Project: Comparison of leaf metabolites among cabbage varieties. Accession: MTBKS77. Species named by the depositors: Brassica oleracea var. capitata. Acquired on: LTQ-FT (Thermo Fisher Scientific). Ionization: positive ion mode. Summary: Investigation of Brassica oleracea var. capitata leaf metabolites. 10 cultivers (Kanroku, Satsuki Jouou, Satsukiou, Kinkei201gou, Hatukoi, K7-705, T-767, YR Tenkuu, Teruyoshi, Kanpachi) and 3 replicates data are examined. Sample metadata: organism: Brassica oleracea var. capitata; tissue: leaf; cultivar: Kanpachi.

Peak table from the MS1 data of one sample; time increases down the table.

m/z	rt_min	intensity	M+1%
1140.582	42.37	8.3e3	-
611.265	42.37	5.8e3	-
618.376	42.37	5.8e3	-
380.037	42.40	2.1e4	-
377.047	42.40	1.1e4	-
782.553	42.40	8.5e3	-
266.232	42.44	3.1e4	-
551.351	42.44	2.9e4	-
339.345	42.44	2.4e4	-
378.018	42.44	1.0e4	-
376.052	42.44	6.7e3	-
309.997	42.47	2.3e4	-
376.287	42.47	9.6e3	-
834.502	42.47	7.7e3	-
1121.732	42.50	1.8e4	-
249.206	42.53	1.9e4	-
810.938	42.56	1.4e4	-
253.086	42.56	1.3e4	-
1124.722	42.60	1.8e4	-
833.500	42.60	1.5e4	-
311.994	42.60	1.0e4	-
308.000	42.63	2.7e4	-
382.029	42.63	2.7e4	-
376.022	42.63	1.2e4	-
640.286	42.63	1.1e4	-
833.473	42.63	8.5e3	-
810.956	42.63	8.3e3	-
610.273	42.66	1.8e4	-
551.331	42.66	7.9e3	-
778.475	42.66	5.1e3	-
540.604	42.69	1.3e4	-
469.346	42.69	9.3e3	-
1139.575	42.69	8.8e3	-
540.957	42.69	7.1e3	-
1102.620	42.72	1.2e4	-
266.232	42.75	2.4e4	-
608.266	42.75	1.0e4	-
1218.776	42.79	1.4e4	-
726.389	42.79	8.1e3	-
389.112	42.82	8.5e3	-
235.185	42.82	7.8e3	-
1102.636	42.82	7.5e3	-
850.544	42.85	2.3e4	-
779.502	42.85	9.1e3	-
811.903	42.85	8.6e3	-
1125.609	42.85	8.4e3	-
266.232	42.88	2.9e4	-
1104.705	42.88	1.8e4	-
539.616	42.88	1.4e4	-
778.500	42.88	1.1e4	-
522.355	42.91	2.9e4	-
480.157	42.91	1.6e4	-
378.017	42.91	9.8e3	-
341.250	42.91	8.3e3	-
724.491	42.94	3.3e4	-
380.037	42.94	2.1e4	-
327.271	42.94	1.9e4	-
493.116	42.94	1.6e4	-
851.548	42.94	7.6e3	-
359.749	42.98	2.0e4	-
684.467	42.98	1.6e4	-
223.530	42.98	1.2e4	-
266.232	43.01	2.5e4	-
253.086	43.01	1.6e4	-
377.047	43.01	1.0e4	-
707.480	43.01	5.8e3	-
1118.764	43.04	9.9e3	-
609.270	43.07	4.0e4	-
235.174	43.07	9.5e3	-
726.345	43.10	2.0e4	-
540.622	43.10	9.7e3	-
629.191	43.10	8.6e3	-
1495.779	43.14	2.0e4	-
235.165	43.14	8.4e3	-
609.291	43.17	4.3e4	-
715.454	43.17	2.6e4	-
1101.765	43.17	1.3e4	-
621.260	43.17	7.2e3	-
380.039	43.20	2.0e4	-
932.608	43.20	1.0e4	-
224.185	43.20	9.3e3	-
327.271	43.23	2.1e4	-
732.480	43.23	1.7e4	-
1102.619	43.23	1.2e4	-
545.943	43.26	1.5e4	-
782.530	43.26	1.3e4	-
783.573	43.30	2.9e4	-
309.997	43.30	2.0e4	-
540.602	43.30	1.6e4	-
782.554	43.30	1.4e4	-
308.000	43.33	2.8e4	-
811.401	43.33	2.6e4	-
389.111	43.33	1.1e4	-
377.047	43.33	9.9e3	-
716.458	43.36	8.4e3	-
727.329	43.36	7.0e3	-
381.035	43.39	3.9e4	-
266.232	43.39	3.1e4	-
480.157	43.39	2.2e4	-
345.282	43.39	1.6e4	-
612.208	43.39	1.1e4	-
537.149	43.39	1.1e4	-
235.185	43.39	9.6e3	-
382.029	43.42	3.3e4	-
223.523	43.42	7.5e3	-
610.211	43.42	6.2e3	-
848.500	43.46	1.1e4	-
812.421	43.46	9.4e3	-
696.468	43.49	1.2e4	-
359.751	43.49	1.1e4	-
269.810	43.49	1.0e4	-
378.049	43.49	9.9e3	-
556.173	43.52	1.2e4	-
810.956	43.52	7.5e3	-
541.281	43.55	3.9e4	-
811.876	43.55	8.2e3	-
540.928	43.55	7.8e3	-
376.070	43.55	5.2e3	-
684.468	43.58	9.1e3	-
710.475	43.58	8.5e3	-
1134.741	43.58	6.9e3	-
933.635	43.65	4.1e4	-
308.000	43.65	2.3e4	-
851.548	43.65	1.3e4	-
669.449	43.65	1.3e4	-
266.227	43.65	7.8e3	-
559.341	43.65	7.5e3	-
723.459	43.68	1.8e4	-
610.306	43.68	8.3e3	-
591.498	43.71	3.7e4	52
266.232	43.71	3.1e4	-
382.029	43.71	2.5e4	-
915.604	43.71	1.9e4	-
253.086	43.71	1.3e4	-
739.452	43.71	1.2e4	-
933.578	43.71	1.1e4	-
702.213	43.71	9.6e3	-
380.038	43.74	1.8e4	-
376.021	43.74	1.4e4	-
810.938	43.74	1.3e4	-
1125.614	43.74	1.1e4	-
609.291	43.77	4.1e4	-
308.000	43.77	2.6e4	-
383.367	43.77	2.1e4	-
327.271	43.77	1.9e4	-
610.274	43.77	1.4e4	-
726.377	43.77	1.3e4	-
625.275	43.84	2.0e4	-
716.458	43.84	1.2e4	-
327.271	43.87	2.2e4	-
539.621	43.87	1.3e4	-
235.165	43.87	8.7e3	-
381.026	43.87	6.0e3	-
266.232	43.90	2.5e4	-
811.440	43.90	1.1e4	-
609.237	43.90	1.1e4	-
1142.661	43.90	1.0e4	-
376.021	43.90	7.8e3	-
376.052	43.90	5.9e3	-
1124.722	43.93	2.1e4	-
249.206	43.93	1.5e4	-
754.555	43.93	1.5e4	-
1119.768	43.93	7.4e3	-
810.528	43.97	1.1e4	-
495.092	43.97	6.8e3	-
338.341	44.00	1.4e4	-
1101.616	44.03	1.6e4	52
783.532	44.03	8.4e3	-
707.446	44.03	7.8e3	-
753.552	44.06	2.6e4	-
726.391	44.06	8.6e3	-
710.475	44.06	8.3e3	-
671.464	44.09	1.5e4	-
631.396	44.09	1.2e4	-
851.548	44.09	7.0e3	-
933.581	44.09	5.0e3	-
382.029	44.12	2.9e4	-
198.185	44.12	8.2e3	-
810.954	44.12	5.6e3	-
613.472	44.16	9.9e3	-
308.000	44.19	2.5e4	-
1124.755	44.19	1.8e4	-
1118.764	44.19	1.7e4	-
1123.716	44.22	2.5e4	-
916.608	44.22	1.4e4	-
1139.700	44.22	8.2e3	-
309.997	44.25	2.0e4	-
545.942	44.25	1.3e4	-
932.575	44.25	1.2e4	-
810.528	44.25	6.9e3	-
266.232	44.28	2.8e4	-
345.281	44.28	1.5e4	-
1101.633	44.28	1.1e4	-
702.213	44.28	9.0e3	-
810.343	44.28	7.5e3	-
610.306	44.28	6.8e3	-
595.471	44.32	1.3e4	-
932.608	44.32	1.2e4	-
615.489	44.35	2.5e4	-
379.044	44.38	1.2e4	-
1139.573	44.38	1.1e4	-
591.498	44.41	3.0e4	-
1495.770	44.41	2.0e4	-
818.914	44.41	1.3e4	-
381.035	44.44	4.2e4	-
463.130	44.44	2.4e4	-
640.286	44.44	1.1e4	-
235.165	44.44	9.1e3	-
469.353	44.48	3.3e4	-
266.232	44.48	3.1e4	-
1102.618	44.48	1.4e4	-
496.257	44.51	1.4e4	-
739.454	44.51	1.3e4	-
776.500	44.51	1.3e4	-
810.454	44.51	9.7e3	-
609.292	44.54	3.5e4	-
1132.739	44.54	3.5e4	-
775.520	44.54	2.9e4	-
777.543	44.54	2.2e4	-
937.531	44.54	1.5e4	-
1119.651	44.54	1.5e4	-
779.542	44.54	7.4e3	-
1101.769	44.57	1.1e4	-
253.086	44.57	1.1e4	-
718.547	44.60	1.7e4	-
540.605	44.60	1.2e4	-
613.458	44.64	4.4e4	-
938.539	44.64	1.5e4	-
655.512	44.64	1.3e4	-
1104.707	44.64	1.2e4	-
1125.726	44.64	1.0e4	-
775.497	44.70	2.8e4	-
1133.742	44.70	2.4e4	45
1121.731	44.70	1.7e4	-
610.306	44.70	8.2e3	-
775.572	44.70	7.8e3	-
469.353	44.73	3.4e4	-
382.029	44.73	2.8e4	-
1279.710	44.73	1.6e4	-
376.022	44.73	1.6e4	-
757.526	44.73	1.5e4	48
683.465	44.73	1.2e4	-
235.185	44.73	1.1e4	-
818.915	44.73	9.6e3	-
308.000	44.76	3.3e4	-
954.645	44.76	2.8e4	45
960.574	44.76	1.9e4	-
595.472	44.76	1.8e4	-
378.018	44.76	1.4e4	-
937.567	44.76	1.3e4	-
613.504	44.79	2.2e4	-
1278.704	44.79	1.8e4	109
939.596	44.79	1.7e4	-
1101.632	44.79	1.2e4	-
1123.534	44.79	8.5e3	-
654.509	44.83	2.9e4	-
565.350	44.83	1.7e4	-
954.669	44.83	1.5e4	64
665.494	44.83	1.4e4	-
1219.779	44.83	1.3e4	-
937.641	44.83	7.4e3	-
335.258	44.86	1.6e4	-
957.624	44.89	1.8e4	-
614.461	44.89	1.4e4	-
1125.604	44.89	9.9e3	-
381.035	44.92	4.0e4	-
613.472	44.92	3.4e4	-
959.570	44.92	3.3e4	-
223.530	44.92	1.5e4	-
496.759	44.92	1.2e4	-
1065.637	44.92	9.1e3	-
975.543	44.95	1.5e4	-
338.341	44.95	1.1e4	-
463.130	44.99	2.6e4	-
775.571	44.99	9.9e3	-
956.654	44.99	6.9e3	-
726.377	45.02	1.6e4	-
376.022	45.02	1.5e4	-
810.955	45.02	8.7e3	-
725.495	45.05	1.1e4	-
716.538	45.05	6.4e3	-
1123.601	45.08	3.5e4	-
1219.777	45.11	1.3e4	-
541.614	45.11	1.2e4	-
609.270	45.15	4.1e4	-
609.417	45.15	6.5e3	-
1101.632	45.18	1.5e4	-
631.397	45.18	1.5e4	-
1101.769	45.18	1.0e4	-
235.191	45.18	6.2e3	-
266.232	45.21	2.8e4	-
695.465	45.24	2.7e4	-
327.271	45.24	2.3e4	-
223.533	45.24	9.8e3	-
810.453	45.24	8.5e3	-
378.018	45.27	1.4e4	-
811.903	45.27	9.4e3	-
657.264	45.27	8.0e3	-
608.265	45.27	7.2e3	-
380.038	45.30	2.3e4	-
758.560	45.30	1.5e4	-
721.445	45.30	9.9e3	-
381.035	45.34	3.8e4	-
541.281	45.34	3.4e4	-
266.232	45.34	2.6e4	-
697.479	45.34	9.8e3	-
757.544	45.34	7.4e3	-
592.501	45.37	1.4e4	-
1119.651	45.37	1.3e4	-
810.939	45.37	1.0e4	-
378.049	45.37	9.6e3	-
707.432	45.37	9.4e3	-
617.514	45.40	2.5e4	-
671.464	45.40	1.1e4	-
632.400	45.40	9.7e3	-
381.035	45.43	4.5e4	-
718.573	45.43	1.6e4	-
1142.659	45.43	1.2e4	-
376.052	45.43	5.4e3	-
382.029	45.46	3.0e4	-
309.997	45.46	2.4e4	-
665.494	45.46	1.8e4	-
236.185	45.46	1.6e4	-
379.044	45.46	1.2e4	-
335.258	45.46	9.3e3	-
1124.722	45.50	2.2e4	-
551.853	45.50	1.7e4	-
463.130	45.53	1.9e4	-
818.413	45.53	1.6e4	-
376.021	45.53	1.5e4	-
1101.632	45.53	1.3e4	-
609.238	45.53	1.1e4	-
579.270	45.56	6.5e3	-
308.000	45.59	2.7e4	-
470.357	45.59	1.8e4	-
539.617	45.59	1.4e4	-
1104.706	45.59	1.0e4	-
338.341	45.59	9.3e3	-
725.438	45.59	8.9e3	-
975.544	45.59	8.4e3	-
810.956	45.59	8.4e3	-
897.626	45.59	7.4e3	-
727.349	45.59	4.9e3	-
716.458	45.62	9.7e3	-
236.182	45.65	3.3e4	-
327.271	45.65	2.3e4	-
958.647	45.65	1.9e4	-
345.282	45.65	1.5e4	-
716.534	45.65	1.5e4	-
716.584	45.65	1.0e4	-
377.049	45.65	7.4e3	-
381.035	45.69	4.4e4	-
463.131	45.69	2.0e4	-
1141.597	45.69	5.5e3	-
541.281	45.72	3.6e4	-
726.444	45.72	1.2e4	-
725.477	45.72	8.9e3	-
540.928	45.72	8.5e3	-
757.558	45.75	4.4e4	-
850.545	45.75	1.6e4	-
540.622	45.75	8.1e3	-
1140.568	45.75	7.9e3	-
610.210	45.75	6.6e3	-
716.553	45.78	1.6e4	-
1121.732	45.82	1.3e4	-
725.495	45.82	9.7e3	-
1125.609	45.82	8.7e3	-
727.395	45.82	6.2e3	-
555.182	45.82	5.7e3	-
664.491	45.85	4.5e4	-
308.000	45.85	3.0e4	-
756.574	45.85	8.1e3	-
381.026	45.85	6.1e3	-
959.650	45.88	1.1e4	-
707.438	45.88	9.4e3	-
540.601	45.92	1.1e4	-
235.165	45.92	1.0e4	-
236.187	45.92	5.5e3	-
378.018	45.95	1.5e4	-
235.186	45.95	1.0e4	-
1123.535	45.95	1.0e4	-
545.943	45.95	9.6e3	-
810.455	45.95	7.7e3	-
266.232	45.98	2.4e4	-
756.539	45.98	1.5e4	-
608.268	45.98	8.9e3	-
309.997	46.01	2.2e4	-
693.449	46.04	3.1e4	41
380.039	46.04	2.2e4	-
740.522	46.04	1.4e4	-
818.914	46.04	1.2e4	-
613.505	46.04	6.0e3	-
308.000	46.07	3.2e4	-
389.111	46.07	9.7e3	-
327.271	46.10	2.6e4	-
539.624	46.10	1.5e4	-
1104.704	46.10	1.4e4	-
359.752	46.13	1.6e4	-
540.604	46.13	1.0e4	-
382.029	46.16	3.1e4	-
